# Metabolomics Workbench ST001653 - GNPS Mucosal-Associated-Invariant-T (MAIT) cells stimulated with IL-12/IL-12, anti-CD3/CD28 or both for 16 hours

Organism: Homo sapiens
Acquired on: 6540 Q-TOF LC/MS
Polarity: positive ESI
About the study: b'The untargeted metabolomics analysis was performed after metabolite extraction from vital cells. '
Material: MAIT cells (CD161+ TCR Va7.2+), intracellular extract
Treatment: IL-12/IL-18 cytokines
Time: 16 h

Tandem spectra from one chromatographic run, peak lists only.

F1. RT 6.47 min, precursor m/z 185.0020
60.939 → 100
99.969 → 100
96.961 → 73
123.013 → 68
97.968 → 67
98.961 → 54
72.939 → 43
139.990 → 42
102.930 → 35
126.969 → 30
120.994 → 29
100.962 → 27
125.007 → 24
125.971 → 20
81.069 → 19
141.022 → 17
114.942 → 12
84.997 → 11
85.074 → 11
169.997 → 11
140.028 → 9
60.960 → 9
83.073 → 9
102.951 → 5
85.005 → 4
60.971 → 4
97.010 → 3
126.998 → 3

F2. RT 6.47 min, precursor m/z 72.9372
65.942 → 100
65.989 → 3

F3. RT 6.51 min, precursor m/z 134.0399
92.900 → 100
118.918 → 40
62.981 → 36
75.002 → 30
79.941 → 30
86.016 → 14
64.927 → 13
71.068 → 10
71.078 → 5
92.945 → 3
63.015 → 2

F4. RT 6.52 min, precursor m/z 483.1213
136.060 → 100
76.038 → 72
429.762 → 57
243.045 → 54
349.786 → 49
436.212 → 43
407.827 → 39
465.107 → 36
419.854 → 36
415.843 → 35
355.076 → 31
454.697 → 30
368.794 → 27
450.723 → 26
368.952 → 26
408.084 → 18
326.081 → 15
264.169 → 14
206.025 → 14
150.040 → 13
112.052 → 11
429.802 → 8
409.780 → 6
259.018 → 6
410.386 → 5
76.082 → 5
74.945 → 5
76.069 → 4

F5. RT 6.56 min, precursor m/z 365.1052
136.062 → 100
156.888 → 78
315.282 → 58
226.152 → 48
257.156 → 44
298.299 → 37
153.059 → 35
208.860 → 27
301.078 → 14
304.219 → 11
275.778 → 8
257.203 → 6
156.926 → 6
315.336 → 5
128.044 → 5
136.102 → 4
305.172 → 3

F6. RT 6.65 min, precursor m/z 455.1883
404.785 → 100
333.147 → 81
455.192 → 66
390.199 → 58
361.297 → 50
406.743 → 40
242.902 → 39
437.387 → 27
390.910 → 23
248.770 → 15
398.735 → 14
391.193 → 11
182.027 → 8
390.258 → 7
388.445 → 5

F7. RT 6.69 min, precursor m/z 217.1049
136.928 → 100
110.974 → 77
84.960 → 67
113.909 → 46
173.079 → 37
85.065 → 27
199.110 → 23
113.866 → 15
111.003 → 9
193.172 → 8
137.013 → 7
84.997 → 6
146.902 → 5
136.989 → 4
134.148 → 3
198.930 → 2

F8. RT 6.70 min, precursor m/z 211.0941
118.921 → 100
114.971 → 60
170.829 → 47
120.954 → 46
92.967 → 37
113.940 → 27
153.984 → 27
113.961 → 22
71.049 → 22
152.977 → 21
122.947 → 16
129.023 → 13
113.973 → 8
92.989 → 8
115.003 → 6
92.999 → 5

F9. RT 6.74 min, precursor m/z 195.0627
84.959 → 100
127.926 → 36
122.970 → 32
104.959 → 32
120.951 → 32
138.961 → 30
160.989 → 21
136.928 → 19
133.909 → 18
176.158 → 14
113.939 → 13
85.944 → 11
136.936 → 8
184.136 → 8
122.992 → 7
127.958 → 3
127.991 → 2
120.983 → 2

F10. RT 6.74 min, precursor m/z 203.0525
76.076 → 100
105.032 → 90
98.973 → 43
72.937 → 25
187.870 → 22
131.056 → 20
84.068 → 13
120.952 → 12
84.081 → 3

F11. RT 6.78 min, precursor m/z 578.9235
534.147 → 100
538.712 → 93
556.959 → 46
383.374 → 40
565.955 → 34
536.584 → 29
383.153 → 26
560.914 → 20
561.912 → 18
428.890 → 16
564.437 → 13
100.115 → 13
136.116 → 12
403.453 → 9
87.028 → 6
561.941 → 6
488.444 → 5
561.417 → 4
275.299 → 3

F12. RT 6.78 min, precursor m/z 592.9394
246.143 → 100
407.845 → 88
136.060 → 77
561.921 → 72
560.916 → 57
530.706 → 52
357.841 → 49
558.905 → 48
282.983 → 38
308.012 → 37
509.232 → 32
540.646 → 27
424.352 → 23
392.673 → 23
482.156 → 22
501.560 → 17
468.189 → 16
414.145 → 15
464.367 → 15
345.807 → 11
246.192 → 8
428.858 → 7
283.024 → 7
407.913 → 4
558.684 → 3

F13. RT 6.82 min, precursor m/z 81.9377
81.937 → 100
71.025 → 8
71.034 → 6

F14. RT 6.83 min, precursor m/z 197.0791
113.961 → 100
87.961 → 58
112.906 → 19
60.985 → 14
114.007 → 4

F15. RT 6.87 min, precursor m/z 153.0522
72.933 → 100
68.963 → 77
67.935 → 51
113.042 → 39
93.967 → 29
69.947 → 15
83.048 → 14
68.934 → 11
72.971 → 7
71.039 → 5
122.971 → 5
117.039 → 5
86.109 → 4
69.008 → 3
113.087 → 3
67.972 → 3

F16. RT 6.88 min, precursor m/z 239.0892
178.893 → 100
179.079 → 95
172.861 → 80
110.069 → 72
135.902 → 69
152.905 → 58
200.856 → 44
156.993 → 44
88.977 → 38
177.064 → 17
88.990 → 15
221.867 → 14
152.925 → 12
222.178 → 12
145.900 → 9
193.233 → 8
178.952 → 8
135.940 → 7
179.155 → 6
179.134 → 5
201.144 → 4
199.952 → 4
200.907 → 3

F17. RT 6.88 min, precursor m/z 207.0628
82.004 → 100
143.038 → 72
107.089 → 70
149.906 → 65
190.933 → 61
116.922 → 51
116.037 → 26
107.108 → 12
143.075 → 6
190.992 → 4

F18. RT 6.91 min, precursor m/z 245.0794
88.038 → 100
172.937 → 76
195.886 → 58
86.097 → 57
201.003 → 53
172.860 → 48
170.934 → 46
176.028 → 38
76.915 → 31
170.863 → 27
230.103 → 22
205.025 → 21
172.965 → 16
161.938 → 14
187.904 → 8
161.151 → 7
195.934 → 6
172.993 → 4
161.961 → 4
141.173 → 3
88.078 → 3
88.093 → 3
176.071 → 2
76.962 → 2
161.165 → 2
76.952 → 2

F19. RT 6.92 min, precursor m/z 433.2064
155.073 → 100
136.060 → 82
358.818 → 46
349.802 → 29
379.810 → 26
267.043 → 25
356.843 → 22
134.131 → 22
275.184 → 21
397.765 → 18
208.987 → 17
323.841 → 8
257.195 → 8
270.962 → 7
182.878 → 7
358.855 → 6
136.091 → 6
136.110 → 6
403.788 → 5
345.889 → 4
356.883 → 4
155.131 → 4
358.884 → 3
217.182 → 3
134.153 → 3
275.239 → 2

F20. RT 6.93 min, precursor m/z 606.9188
136.061 → 100
561.912 → 26
493.785 → 24
231.071 → 24
492.672 → 20
426.893 → 12
293.061 → 11
142.101 → 10
404.067 → 9
464.222 → 9
422.299 → 6
184.056 → 6
532.718 → 5
568.372 → 5
575.619 → 4
480.926 → 3
136.123 → 3
496.732 → 3
492.724 → 3

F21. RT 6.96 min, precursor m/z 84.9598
84.910 → 100
84.921 → 48

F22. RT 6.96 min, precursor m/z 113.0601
72.937 → 100
96.960 → 18
70.063 → 14
86.018 → 11
69.948 → 10
75.003 → 10
72.971 → 3
70.085 → 2
75.024 → 2

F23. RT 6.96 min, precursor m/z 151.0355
68.982 → 100
66.019 → 93
110.009 → 61
93.974 → 61
69.937 → 42
70.941 → 40
69.982 → 36
134.098 → 36
60.974 → 35
93.057 → 22
136.035 → 17
87.032 → 14
81.925 → 12
66.965 → 8
69.099 → 8
70.045 → 6
69.959 → 5
69.005 → 5
105.119 → 4
94.010 → 4
69.022 → 3
110.050 → 3
66.052 → 3
110.070 → 3
94.031 → 2

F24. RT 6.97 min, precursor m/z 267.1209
169.013 → 100
89.905 → 60
209.828 → 56
84.020 → 43
140.990 → 42
200.907 → 39
93.972 → 36
106.856 → 22
167.091 → 13

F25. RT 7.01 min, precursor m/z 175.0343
121.029 → 100
149.021 → 78
65.036 → 65
92.899 → 59
84.959 → 50
90.971 → 44
95.896 → 38
136.919 → 26
116.070 → 19
149.073 → 7
95.916 → 7
92.925 → 6
65.072 → 5
121.075 → 5
121.108 → 3
95.937 → 3

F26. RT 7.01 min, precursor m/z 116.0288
71.926 → 100
75.000 → 99
88.013 → 67
86.019 → 66
71.047 → 62
88.992 → 35
74.936 → 24
100.910 → 11
88.054 → 7
88.044 → 5
75.025 → 4
71.967 → 4
100.928 → 4
71.950 → 4

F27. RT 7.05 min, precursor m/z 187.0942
86.952 → 100
100.958 → 83
130.970 → 83
132.079 → 79
164.056 → 66
154.017 → 54
114.947 → 46
172.135 → 45
103.959 → 44
84.081 → 36
122.968 → 28
102.951 → 19
100.985 → 12
118.012 → 12
164.082 → 10
100.999 → 7
86.998 → 5
170.182 → 4
101.036 → 4
132.118 → 4
164.124 → 4

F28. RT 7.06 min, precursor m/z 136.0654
76.998 → 100
93.043 → 86
118.919 → 85
62.981 → 70
109.077 → 65
120.952 → 62
104.006 → 36
95.040 → 33
109.105 → 7
63.015 → 5
77.050 → 4
121.005 → 4
93.096 → 3
109.130 → 3
118.966 → 3

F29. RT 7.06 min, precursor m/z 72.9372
60.512 → 100
67.923 → 24
60.556 → 3

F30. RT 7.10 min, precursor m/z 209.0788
149.906 → 100
138.961 → 52
193.056 → 45
80.049 → 38
167.917 → 34
98.960 → 32
152.977 → 32
132.901 → 27
168.958 → 26
182.066 → 25
84.959 → 24
111.966 → 24
127.867 → 24
97.993 → 23
153.903 → 14
136.901 → 11
123.123 → 9
190.929 → 9
196.006 → 8
94.049 → 7
167.942 → 6
149.958 → 5
92.963 → 5
153.181 → 4
132.931 → 2
133.111 → 2

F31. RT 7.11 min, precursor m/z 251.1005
208.088 → 100
216.894 → 98
226.871 → 86
184.934 → 65
160.985 → 52
226.965 → 34
206.938 → 32
110.070 → 31
218.099 → 17
184.959 → 14
216.927 → 10
243.747 → 10
208.129 → 8
217.885 → 4

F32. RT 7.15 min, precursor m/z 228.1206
158.885 → 100
113.082 → 80
165.033 → 56
112.896 → 52
93.033 → 49
150.090 → 43
109.061 → 24
114.982 → 22
141.000 → 22
201.099 → 8
113.838 → 6
93.069 → 3
113.142 → 3

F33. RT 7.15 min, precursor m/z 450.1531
97.028 → 100
233.056 → 90
338.998 → 88
143.067 → 68
179.046 → 68
200.074 → 58
198.975 → 56
433.202 → 51
258.099 → 51
131.928 → 51
341.699 → 37
396.731 → 23
240.834 → 23
101.137 → 19
175.041 → 19
233.095 → 17
143.092 → 15
65.002 → 10
187.784 → 8
199.022 → 4
233.138 → 4

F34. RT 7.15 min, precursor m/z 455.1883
455.188 → 100
136.062 → 49
112.047 → 30
439.791 → 29
137.063 → 29
155.090 → 17
378.699 → 16
360.739 → 15
150.925 → 8
302.910 → 5
367.713 → 4
302.107 → 3
136.114 → 3
437.442 → 3

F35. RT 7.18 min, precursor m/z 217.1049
83.050 → 100
142.016 → 58
104.901 → 52
186.908 → 50
144.868 → 46
217.103 → 39
136.929 → 38
132.938 → 30
198.927 → 29
96.958 → 23
183.942 → 15
70.966 → 11
83.074 → 9
174.181 → 7
132.959 → 7
104.928 → 6
85.952 → 6
186.970 → 6
136.952 → 5
80.962 → 4
142.069 → 4
144.919 → 4
104.959 → 4

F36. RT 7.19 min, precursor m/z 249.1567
249.154 → 100
198.930 → 55
115.006 → 48
204.062 → 40
136.062 → 38
202.945 → 31
145.017 → 24
159.034 → 21
189.923 → 21
84.961 → 15
159.941 → 12
145.040 → 6
234.118 → 5
115.053 → 3
198.993 → 2
202.984 → 2
136.104 → 2

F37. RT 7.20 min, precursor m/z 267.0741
250.914 → 100
216.936 → 47
252.082 → 47
168.988 → 41
97.966 → 41
232.897 → 37
136.065 → 34
179.081 → 28
267.072 → 27
206.830 → 26
75.039 → 13
191.838 → 13
200.887 → 12
217.249 → 8
232.925 → 8
183.880 → 7
250.976 → 6
160.197 → 4
252.171 → 2
98.010 → 2
217.038 → 2

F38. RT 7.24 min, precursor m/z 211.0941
172.977 → 100
140.872 → 93
114.104 → 68
81.990 → 53
132.904 → 49
85.944 → 34
86.088 → 28
152.977 → 22
141.111 → 19
209.103 → 17
144.964 → 16
138.961 → 6
152.990 → 5
173.022 → 4

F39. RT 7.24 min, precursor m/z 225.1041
84.972 → 100
139.966 → 73
197.878 → 50
113.104 → 48
152.973 → 40
156.890 → 39
178.869 → 33
114.107 → 24
124.964 → 21
185.029 → 18
165.026 → 16
125.998 → 14
221.903 → 13
116.079 → 9
138.967 → 8
156.929 → 7
165.048 → 6
85.009 → 5
139.179 → 5
206.993 → 4
178.897 → 4
106.846 → 4
140.007 → 4
156.944 → 4
153.023 → 3
114.858 → 3
113.150 → 3
197.959 → 3

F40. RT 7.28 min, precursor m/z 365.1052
253.919 → 100
234.904 → 63
308.854 → 58
203.051 → 54
178.075 → 48
268.886 → 37
232.825 → 28
228.882 → 24
298.770 → 19
243.894 → 18
274.012 → 11
178.103 → 9
234.949 → 8
241.038 → 7
203.088 → 7
308.901 → 7
234.980 → 5
141.071 → 4
242.912 → 4
228.928 → 2

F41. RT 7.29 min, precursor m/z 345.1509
267.865 → 100
136.061 → 53
201.860 → 51
85.028 → 42
285.805 → 41
267.794 → 28
259.035 → 24
223.154 → 13
107.008 → 13
254.299 → 10
85.063 → 3

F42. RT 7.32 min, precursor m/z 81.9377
81.937 → 100
72.937 → 66
79.308 → 8
68.167 → 4

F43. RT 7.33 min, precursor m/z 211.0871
140.958 → 100
70.957 → 69
122.966 → 58
98.987 → 53
98.951 → 52
175.879 → 47
156.990 → 38
96.957 → 25
176.914 → 25
70.972 → 20
130.896 → 5
141.000 → 5
176.943 → 5

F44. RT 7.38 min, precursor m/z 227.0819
150.907 → 100
71.048 → 35
72.934 → 22
84.958 → 15
72.944 → 12
150.939 → 10
150.961 → 6
60.082 → 5

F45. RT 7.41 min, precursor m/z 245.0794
118.086 → 100
200.073 → 73
144.865 → 57
155.115 → 52
230.937 → 45
128.869 → 42
122.953 → 37
172.035 → 29
188.902 → 25
112.990 → 24
227.101 → 14
118.129 → 10

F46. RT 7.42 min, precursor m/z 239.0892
156.867 → 100
154.897 → 83
154.866 → 67
137.962 → 58
113.962 → 55
100.931 → 53
152.904 → 48
119.138 → 38
80.013 → 33
193.972 → 28
138.982 → 24
146.025 → 18
145.850 → 15
77.019 → 14
206.868 → 10
152.940 → 5
156.925 → 5
80.039 → 4
154.954 → 4

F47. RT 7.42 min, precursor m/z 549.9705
476.816 → 100
130.065 → 68
136.059 → 49
469.925 → 40
472.145 → 31
490.827 → 30
514.888 → 27
428.347 → 27
416.120 → 25
446.949 → 23
544.532 → 19
391.777 → 17
531.951 → 16
378.897 → 15
183.189 → 14
238.056 → 12
146.005 → 10
431.768 → 10
476.877 → 9
532.732 → 8
386.471 → 8
398.961 → 8
398.256 → 5
76.917 → 5
475.494 → 4

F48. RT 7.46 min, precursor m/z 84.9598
67.450 → 100
79.939 → 52
67.465 → 19
67.479 → 5

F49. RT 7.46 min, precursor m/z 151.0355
68.983 → 100
66.019 → 97
96.936 → 27
69.980 → 25
116.030 → 24
70.979 → 21
111.007 → 13
66.053 → 6
76.075 → 4
72.935 → 4
71.003 → 3
116.077 → 3

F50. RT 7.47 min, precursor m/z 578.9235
136.062 → 100
546.718 → 68
462.941 → 22
563.101 → 21
493.168 → 21
505.223 → 19
521.181 → 17
545.767 → 9
249.146 → 9
561.846 → 9
499.779 → 9
410.450 → 8
493.211 → 7
564.282 → 6
544.462 → 6
500.900 → 5
462.991 → 4
136.117 → 4
403.711 → 3
546.836 → 2

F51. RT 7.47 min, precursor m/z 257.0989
168.975 → 100
187.007 → 93
197.887 → 54
194.874 → 52
198.927 → 48
172.005 → 40
181.863 → 39
215.857 → 35
115.082 → 12
147.891 → 12
157.022 → 9
187.047 → 8
172.039 → 7
115.101 → 6
187.065 → 5
197.925 → 5
215.907 → 3
